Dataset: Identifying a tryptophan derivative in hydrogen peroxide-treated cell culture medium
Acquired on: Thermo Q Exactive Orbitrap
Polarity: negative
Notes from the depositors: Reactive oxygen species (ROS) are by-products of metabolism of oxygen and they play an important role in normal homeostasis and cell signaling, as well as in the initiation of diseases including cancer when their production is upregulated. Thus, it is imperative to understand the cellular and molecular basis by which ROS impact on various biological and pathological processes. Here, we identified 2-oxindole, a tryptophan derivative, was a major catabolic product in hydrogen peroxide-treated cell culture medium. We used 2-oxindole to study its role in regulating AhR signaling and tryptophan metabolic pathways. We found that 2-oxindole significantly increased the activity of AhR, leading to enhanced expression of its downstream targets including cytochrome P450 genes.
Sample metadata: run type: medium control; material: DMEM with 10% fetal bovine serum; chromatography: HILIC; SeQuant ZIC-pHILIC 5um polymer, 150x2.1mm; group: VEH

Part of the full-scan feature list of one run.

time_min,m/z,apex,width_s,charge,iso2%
0.16,97.028,1.3e5,11,-,-
0.16,169.097,1.2e5,251,-,-
0.16,93.017,1.1e5,7,-,-
0.16,155.107,9.8e4,10,-,-
0.16,190.014,9.0e4,11,-,-
0.16,118.917,7.9e4,7,-,-
0.16,83.013,5.7e4,14,-,-
0.16,239.059,5.1e4,9,-,-
0.16,163.112,3.8e4,15,-,-
0.16,235.134,2.5e4,9,-,-
0.21,125.899,2.5e4,24,-,-
0.24,194.905,6.9e4,12,-,-
0.24,117.928,3.0e4,12,-,-
0.24,156.942,2.2e4,15,-,-
0.29,294.904,2.3e4,42,-,-
0.31,162.959,1.5e5,48,-,-
0.31,228.932,7.8e4,135,-,-
0.33,106.020,1.3e5,7,-,-
0.33,93.018,9.7e4,29,-,-
0.33,166.957,7.8e4,137,-,-
0.40,119.035,7.3e4,11,-,-
0.40,143.035,6.0e4,10,-,-
0.40,94.992,4.2e4,92,-,-
0.40,136.014,3.1e4,28,-,-
0.40,235.170,3.0e4,39,-,-
0.42,91.005,4.2e4,24,-,-
0.42,94.963,2.9e4,80,-,-
0.42,124.014,2.9e4,14,-,-
0.42,156.041,2.3e4,25,-,-
0.42,272.019,2.3e4,27,-,-
0.45,73.016,2.9e4,22,-,-
0.47,106.059,2.0e5,18,-,-
0.47,107.055,7.9e4,15,-,-
0.52,107.015,8.5e4,14,-,-
0.54,184.967,3.2e4,39,-,-
0.54,125.899,2.6e4,23,-,-
0.58,134.059,1.3e5,54,-,-
0.58,143.035,1.2e5,15,-,-
0.58,109.060,3.2e4,25,-,-
0.58,185.070,3.2e4,49,-,-
0.58,162.041,3.0e4,18,-,-
0.58,265.121,2.8e4,9,-,-
0.58,132.030,2.8e4,16,-,-
0.58,185.066,2.6e4,20,-,-
0.58,192.096,2.5e4,11,-,-
0.58,305.127,2.5e4,22,-,-
0.58,163.081,2.2e4,12,-,-
0.64,105.980,3.0e4,15,-,-
0.68,166.081,2.7e4,59,-,-
0.68,145.083,2.2e4,9,-,-
0.68,248.115,2.1e4,15,-,-
0.72,336.899,2.4e4,22,-,-
0.75,206.046,5.0e4,139,-,-
0.75,235.953,3.8e4,41,-,-
0.75,156.942,3.6e4,84,-,-
0.75,107.933,2.8e4,49,-,-
0.75,125.899,2.6e4,19,-,-
0.75,276.932,2.4e4,12,-,-
0.79,107.015,1.1e5,22,-,-
0.79,179.057,9.1e4,5,-,-
0.79,112.014,2.5e4,33,-,-
0.84,107.056,9.7e4,7,-,-
0.84,105.981,3.9e4,8,-,-
0.86,176.057,1.7e5,27,-,-
0.86,67.029,1.6e5,31,-,-
0.86,139.062,1.2e5,35,-,-
0.86,154.061,1.0e5,31,-,-
0.86,149.054,1.0e5,36,-,-
0.86,187.081,1.0e5,54,-,-
0.86,173.057,9.8e4,14,-,-
0.86,79.029,9.2e4,22,-,-
0.86,176.093,9.1e4,34,-,-
0.86,220.084,8.8e4,19,-,-
0.86,179.093,8.6e4,27,-,-
0.86,213.078,8.5e4,17,-,-
0.86,218.068,7.4e4,22,-,-
0.86,219.088,7.4e4,20,-,-
0.86,148.070,6.8e4,41,-,-
0.86,84.044,6.6e4,65,-,-
0.86,267.100,6.3e4,27,-,-
0.86,256.095,6.3e4,19,-,-
0.86,174.086,6.2e4,31,-,-
0.86,175.098,6.1e4,17,-,-
0.86,254.116,5.9e4,17,-,-
0.86,181.051,5.9e4,20,-,-
0.86,234.099,5.8e4,42,-,-
0.86,153.077,5.7e4,20,-,-
0.86,148.087,5.6e4,22,-,-
0.86,203.068,5.6e4,20,-,-
0.86,259.095,5.2e4,14,-,-
0.86,296.127,5.2e4,17,-,-
0.86,163.070,5.1e4,34,-,-
0.86,129.045,4.8e4,19,-,-
0.86,77.013,4.7e4,15,-,-
0.86,206.104,4.6e4,14,-,-
0.86,109.019,4.5e4,28,-,-
0.86,230.068,4.5e4,45,-,-
0.86,258.100,4.2e4,14,-,-
0.86,280.132,4.2e4,29,-,-
0.86,125.046,4.0e4,47,-,-
0.86,294.111,3.9e4,32,-,-
0.86,211.081,3.8e4,27,-,-
0.86,162.086,3.7e4,30,-,-
0.86,224.069,3.6e4,19,-,-
0.86,150.077,3.6e4,15,-,-
0.86,188.065,3.5e4,27,-,-
0.86,271.131,3.5e4,20,-,-
0.86,293.127,3.4e4,88,-,-
0.86,137.082,3.4e4,18,-,-
0.86,194.093,3.4e4,32,-,-
0.86,236.094,3.1e4,35,-,-
0.86,222.063,3.1e4,42,-,-
0.86,192.097,3.1e4,30,-,-
0.86,283.131,3.0e4,11,-,-
0.86,271.095,3.0e4,14,-,-
0.86,145.019,2.9e4,27,-,-
0.86,91.013,2.8e4,35,-,-
0.86,92.013,2.8e4,16,-,-
0.86,136.014,2.7e4,31,-,-
0.86,68.024,2.7e4,45,-,-
0.86,92.008,2.6e4,13,-,-
0.86,87.019,2.5e4,114,-,-
0.86,163.081,2.5e4,12,-,-
0.86,155.082,2.3e4,5,-,-
0.86,130.050,2.1e4,14,-,-
0.91,198.954,6.2e4,123,-,-
0.91,186.067,4.3e4,20,-,-
0.91,239.068,3.9e4,19,-,-
0.91,178.098,3.8e4,20,-,-
0.91,83.043,3.7e4,141,-,-
0.91,144.019,3.0e4,22,-,-
0.91,256.120,2.9e4,30,-,-
0.91,238.109,2.8e4,45,-,-
0.91,257.079,2.6e4,19,-,-
0.93,107.055,1.1e5,32,-,-
0.93,207.088,9.4e4,20,-,-
0.93,93.045,7.0e4,26,-,-
0.93,143.082,4.5e4,60,-,-
0.93,280.095,3.5e4,37,-,-
0.93,186.086,3.1e4,43,-,-
0.93,276.100,2.8e4,34,-,-
0.93,109.023,2.6e4,23,-,-
0.93,291.111,2.5e4,31,-,-
1.00,98.035,1.8e5,53,-,-
1.00,245.079,2.5e4,22,-,-
1.02,152.046,2.1e5,23,-,-
1.02,137.046,2.0e5,22,-,-
1.02,237.089,2.0e5,17,-,-
1.02,188.093,2.0e5,24,-,-
1.02,166.061,1.9e5,22,-,-
1.02,156.056,1.8e5,26,-,-
1.02,119.024,1.8e5,20,-,-
1.02,196.062,1.8e5,22,-,-
1.02,69.008,1.7e5,30,-,-
1.02,169.051,1.7e5,20,-,-
1.02,108.032,1.6e5,177,-,-
1.02,164.057,1.6e5,22,-,-
1.02,146.046,1.6e5,18,-,-
1.02,140.046,1.6e5,35,-,-
1.02,193.072,1.6e5,22,-,-
1.02,119.035,1.5e5,22,-,-
1.02,200.057,1.5e5,34,-,-
1.02,143.035,1.5e5,23,-,-
1.02,94.040,1.5e5,20,-,-
1.02,123.067,1.4e5,27,-,-
1.02,176.082,1.4e5,34,-,-
1.02,227.105,1.4e5,34,-,-
1.02,147.030,1.4e5,20,-,-
1.02,155.035,1.4e5,20,-,-
1.02,142.040,1.3e5,23,-,-
1.02,164.046,1.3e5,23,-,-
1.02,241.084,1.3e5,20,-,-
1.02,84.027,1.3e5,49,-,-
1.02,141.066,1.3e5,26,-,-
1.02,80.024,1.2e5,27,-,-
1.02,223.073,1.2e5,34,-,-
1.02,167.057,1.2e5,445,-,-
1.02,191.057,1.1e5,17,-,-
1.02,179.057,1.1e5,17,-,-
1.02,149.082,1.1e5,24,-,-
1.02,178.061,1.1e5,22,-,-
1.02,199.062,1.0e5,19,-,-
1.02,180.077,1.0e5,26,-,-
1.02,231.100,9.7e4,23,-,-
1.02,152.082,9.7e4,27,-,-
1.02,192.088,9.4e4,26,-,-
1.02,95.060,9.2e4,106,-,-
1.02,197.083,9.2e4,22,-,-
1.02,125.071,8.7e4,37,-,-
1.02,126.066,8.5e4,20,-,-
1.02,137.071,7.8e4,34,-,-
1.02,240.089,7.7e4,19,-,-
1.02,94.004,7.5e4,22,-,-
1.02,168.077,7.4e4,47,-,-
1.02,185.046,7.0e4,20,-,-
1.02,172.051,6.9e4,17,-,-
1.02,214.109,6.8e4,24,-,-
1.02,238.084,6.7e4,23,-,-
1.02,185.057,6.6e4,19,-,-
1.02,253.084,6.6e4,19,-,-
1.02,245.115,6.4e4,15,-,-
1.02,176.046,6.3e4,33,-,-
1.02,174.041,6.3e4,26,-,-
1.02,270.111,6.3e4,26,-,-
1.02,222.078,5.9e4,7,-,-
1.02,203.057,5.8e4,20,-,-
1.02,195.067,5.7e4,20,-,-
1.02,199.081,5.7e4,24,-,-
1.02,202.109,5.6e4,19,-,-
1.02,83.038,5.4e4,19,-,-
1.02,249.089,5.3e4,8,-,-
1.02,96.044,5.3e4,58,-,-
1.02,206.068,5.2e4,49,-,-
1.02,160.087,5.0e4,27,-,-
1.02,217.073,4.9e4,20,-,-
1.02,99.055,4.8e4,173,-,-
1.02,195.088,4.7e4,23,-,-
1.02,188.082,4.6e4,18,-,-
1.02,141.020,4.3e4,24,-,-
1.02,83.010,4.2e4,12,-,-
1.02,244.095,4.0e4,7,-,-
1.02,219.100,4.0e4,36,-,-
1.02,284.127,4.0e4,42,-,-
1.02,189.041,3.8e4,7,-,-
1.02,166.098,3.7e4,56,-,-
1.02,232.120,3.5e4,23,-,-
1.02,209.058,3.5e4,15,-,-
1.02,202.081,3.4e4,15,-,-
1.02,281.116,3.3e4,32,-,-
1.02,221.104,3.1e4,65,-,-
1.02,156.031,2.9e4,28,-,-
1.02,242.116,2.9e4,33,-,-
1.02,267.111,2.8e4,29,-,-
1.02,248.115,2.7e4,14,-,-
1.02,182.093,2.4e4,31,-,-
1.02,85.003,2.4e4,35,-,-
1.04,247.095,2.8e4,8,-,-
1.07,83.010,4.6e4,37,-,-
1.11,116.958,3.6e4,142,-,-
1.17,284.268,2.3e4,14,-,-
1.17,164.071,2.1e4,16,-,-
1.20,154.946,4.1e4,137,-,-
1.20,276.932,3.0e4,80,-,-
1.20,244.906,2.3e4,13,-,-
1.22,122.036,2.6e4,7,-,-
1.26,121.028,7.8e4,5,-,-
1.33,122.966,8.3e4,138,-,-
1.33,105.935,5.3e4,135,-,-
1.37,271.131,2.4e4,12,-,-
1.37,186.067,2.4e4,12,-,-
1.40,150.077,2.2e4,12,-,-
1.42,109.060,2.7e4,54,-,-
1.46,185.118,2.2e4,36,-,-
1.49,122.036,3.4e4,23,-,-
1.51,123.057,2.5e4,11,-,-
1.54,204.913,4.3e4,129,-,-
1.54,82.041,3.1e4,8,-,-
1.54,280.095,2.2e4,15,-,-
1.54,160.948,2.2e4,51,-,-
1.54,265.121,2.2e4,15,-,-
1.54,99.044,2.2e4,23,-,-
1.56,107.015,1.1e5,10,-,-
1.56,107.933,2.4e4,39,-,-
1.56,284.268,2.3e4,23,-,-
1.56,127.075,2.2e4,15,-,-
1.58,194.939,4.1e4,137,-,-
1.58,320.896,2.5e4,47,-,-
1.58,158.126,2.5e4,26,-,-
1.58,232.924,2.3e4,43,-,-
1.65,239.140,2.6e4,42,-,-
1.72,150.078,2.4e4,7,-,-
1.74,106.060,1.9e5,12,-,-
1.74,250.037,3.2e4,135,-,-
1.74,272.019,2.9e4,85,-,-
1.76,83.038,3.2e4,7,-,-
1.76,294.904,2.3e4,47,-,-
1.81,139.975,3.0e4,87,-,-
1.83,100.003,2.1e4,38,-,-
1.90,89.013,1.8e5,7,-,-
1.90,169.051,1.8e5,15,-,-
1.90,201.089,1.8e5,49,-,-
1.90,143.035,1.6e5,22,-,-
1.90,170.046,1.5e5,7,-,-
1.90,242.105,1.3e5,16,-,-
1.90,182.046,1.3e5,19,-,-
1.90,205.073,1.2e5,7,-,-
1.90,117.045,1.2e5,19,-,-
1.90,257.116,1.2e5,15,-,-
1.90,199.062,1.1e5,8,-,-
1.90,158.054,1.1e5,20,-,-
1.90,226.073,1.0e5,16,-,-
1.90,178.073,1.0e5,42,-,-
1.90,215.093,9.8e4,7,-,-
1.90,217.084,9.7e4,49,-,-
1.90,115.029,9.6e4,20,-,-
1.90,147.055,9.6e4,20,-,-
1.90,185.046,9.3e4,15,-,-
1.90,92.032,9.1e4,60,-,-
1.90,251.105,9.1e4,22,-,-
1.90,215.068,8.5e4,36,-,-
1.90,232.084,8.5e4,15,-,-
1.90,213.078,8.4e4,7,-,-
1.90,240.089,8.2e4,6,-,-
1.90,218.068,7.9e4,7,-,-
1.90,158.035,7.9e4,15,-,-
1.90,203.057,7.0e4,11,-,-
1.90,185.057,7.0e4,8,-,-
1.90,170.072,6.9e4,7,-,-
1.90,192.077,6.8e4,8,-,-
1.90,212.057,6.8e4,6,-,-
1.90,227.068,6.8e4,8,-,-
1.90,249.089,6.8e4,7,-,-
1.90,149.071,6.5e4,23,-,-
1.90,173.057,6.5e4,7,-,-
1.90,268.095,6.0e4,7,-,-
1.90,217.073,6.0e4,7,-,-
1.90,190.061,5.9e4,7,-,-
1.90,186.067,5.9e4,8,-,-
1.90,186.041,5.7e4,15,-,-
1.90,208.062,5.6e4,6,-,-
1.90,121.027,5.2e4,37,-,-
1.90,141.020,5.2e4,27,-,-
1.90,254.105,5.1e4,12,-,-
1.90,123.038,5.0e4,20,-,-
1.90,105.981,4.9e4,6,-,-
1.90,156.031,4.6e4,20,-,-
1.90,244.084,4.6e4,23,-,-
1.90,150.049,4.5e4,22,-,-
1.90,294.111,4.4e4,11,-,-
1.90,242.079,4.3e4,24,-,-
1.90,271.131,4.2e4,11,-,-
1.90,203.104,4.0e4,70,-,-
1.90,236.094,3.8e4,12,-,-
1.90,235.074,3.7e4,18,-,-
1.90,83.011,3.6e4,11,-,-
1.90,185.065,3.5e4,21,-,-
1.90,280.095,3.5e4,11,-,-
1.90,305.127,3.4e4,53,-,-
1.90,178.098,3.4e4,26,-,-
1.90,103.029,3.3e4,24,-,-
1.90,188.065,3.3e4,50,-,-
1.90,192.097,3.3e4,41,-,-
1.90,247.095,3.2e4,68,-,-
1.90,276.100,3.2e4,57,-,-
1.90,224.069,3.1e4,11,-,-
1.90,233.104,3.1e4,12,-,-
1.90,118.004,3.1e4,34,-,-
1.90,97.003,3.1e4,50,-,-
1.90,258.100,2.8e4,33,-,-
1.90,165.066,2.8e4,24,-,-
1.90,271.095,2.7e4,22,-,-
1.90,186.086,2.7e4,51,-,-
1.90,297.122,2.6e4,19,-,-
1.90,205.092,2.6e4,14,-,-
1.90,145.019,2.4e4,32,-,-
1.90,245.079,2.4e4,70,-,-
1.90,163.098,2.4e4,18,-,-
1.90,175.081,2.4e4,15,-,-
1.90,112.014,2.3e4,31,-,-
1.90,192.052,2.3e4,40,-,-
1.92,248.115,2.9e4,14,-,-
1.92,153.030,2.4e4,23,-,-
1.92,222.063,2.4e4,65,-,-
1.94,182.093,2.1e4,54,-,-
2.01,107.016,1.3e5,12,-,-
2.01,105.981,5.8e4,9,-,-
2.01,183.052,3.8e4,118,-,-
2.01,265.121,3.6e4,50,-,-
2.01,242.116,2.5e4,63,-,-
2.01,154.941,2.4e4,85,-,-
2.01,107.096,2.3e4,26,-,-
2.03,143.035,1.2e5,20,-,-
2.03,107.056,1.2e5,16,-,-
2.03,131.060,5.7e4,15,-,-
2.03,83.038,3.8e4,35,-,-
2.03,109.060,3.6e4,26,-,-
2.03,85.040,3.5e4,36,-,-
2.03,205.084,2.7e4,46,-,-
2.03,91.045,2.4e4,31,-,-
2.03,166.073,2.3e4,19,-,-
2.05,188.939,9.5e4,135,-,-
2.05,266.116,8.5e4,9,-,-
2.05,141.923,3.6e4,90,-,-
2.05,122.036,3.5e4,13,-,-
2.05,166.081,2.7e4,32,-,-
2.05,68.024,2.7e4,43,-,-
2.05,263.105,2.6e4,32,-,-
2.05,85.003,2.5e4,35,-,-
2.05,194.068,2.1e4,19,-,-
2.08,144.019,2.5e4,7,-,-
2.10,105.058,7.2e4,27,-,-
2.10,298.914,5.1e4,88,-,-
2.10,235.953,4.1e4,81,-,-
2.10,117.055,2.5e4,16,-,-
2.10,142.050,2.3e4,12,-,-
2.12,144.974,1.3e5,141,-,-
2.12,158.126,2.6e4,23,-,-
2.14,93.019,4.8e4,15,-,-
2.14,258.921,4.6e4,108,-,-
2.14,184.967,4.1e4,24,-,-
